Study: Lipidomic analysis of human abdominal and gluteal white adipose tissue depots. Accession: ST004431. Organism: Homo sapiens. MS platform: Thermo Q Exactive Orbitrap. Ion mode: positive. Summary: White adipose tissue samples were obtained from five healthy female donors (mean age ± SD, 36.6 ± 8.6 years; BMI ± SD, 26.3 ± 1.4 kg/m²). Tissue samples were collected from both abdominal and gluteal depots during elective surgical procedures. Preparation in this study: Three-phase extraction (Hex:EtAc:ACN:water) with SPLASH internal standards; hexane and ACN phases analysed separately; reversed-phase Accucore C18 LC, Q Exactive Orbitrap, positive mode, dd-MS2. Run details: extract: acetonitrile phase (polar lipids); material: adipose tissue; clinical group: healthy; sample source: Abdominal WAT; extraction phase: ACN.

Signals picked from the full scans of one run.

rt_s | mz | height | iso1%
1177 | 287.2418 | 7.0e4 | -
1177 | 319.2251 | 6.4e4 | -
1177 | 341.2688 | 5.6e4 | -
1177 | 252.0506 | 5.4e4 | -
1180 | 841.6688 | 2.7e5 | 55
1180 | 475.3107 | 7.3e4 | -
1180 | 263.1647 | 7.0e4 | -
1182 | 815.6541 | 2.2e5 | 50
1182 | 497.4254 | 7.7e4 | -
1185 | 867.6847 | 4.2e5 | 59
1185 | 919.7157 | 2.9e5 | 74
1185 | 651.3364 | 1.0e5 | -
1185 | 926.8200 | 9.4e4 | -
1188 | 417.3018 | 8.5e4 | -
1188 | 680.5837 | 7.5e4 | -
1188 | 710.6304 | 6.2e4 | -
1188 | 267.2322 | 6.1e4 | -
1188 | 284.9938 | 5.8e4 | -
1190 | 827.7026 | 2.6e5 | 26
1190 | 328.2571 | 5.9e4 | -
1193 | 893.6999 | 3.4e5 | 60
1196 | 773.6640 | 6.1e5 | 55
1196 | 439.1512 | 1.2e5 | -
1196 | 902.8164 | 6.2e4 | -
1198 | 787.8427 | 9.1e4 | -
1198 | 356.2893 | 6.9e4 | -
1198 | 561.1106 | 6.8e4 | -
1198 | 507.8603 | 6.5e4 | -
1198 | 371.1020 | 6.0e4 | -
1198 | 470.3333 | 5.5e4 | -
1201 | 684.5780 | 5.8e4 | -
1204 | 261.2217 | 5.8e4 | -
1206 | 356.3891 | 5.2e4 | -
1209 | 886.7889 | 9.3e4 | -
1209 | 881.7630 | 7.2e4 | -
1209 | 637.4690 | 6.2e4 | -
1209 | 553.4609 | 6.2e4 | -
1212 | 593.4433 | 6.1e4 | -
1217 | 737.5559 | 3.9e5 | 54
1217 | 813.6955 | 3.6e5 | -
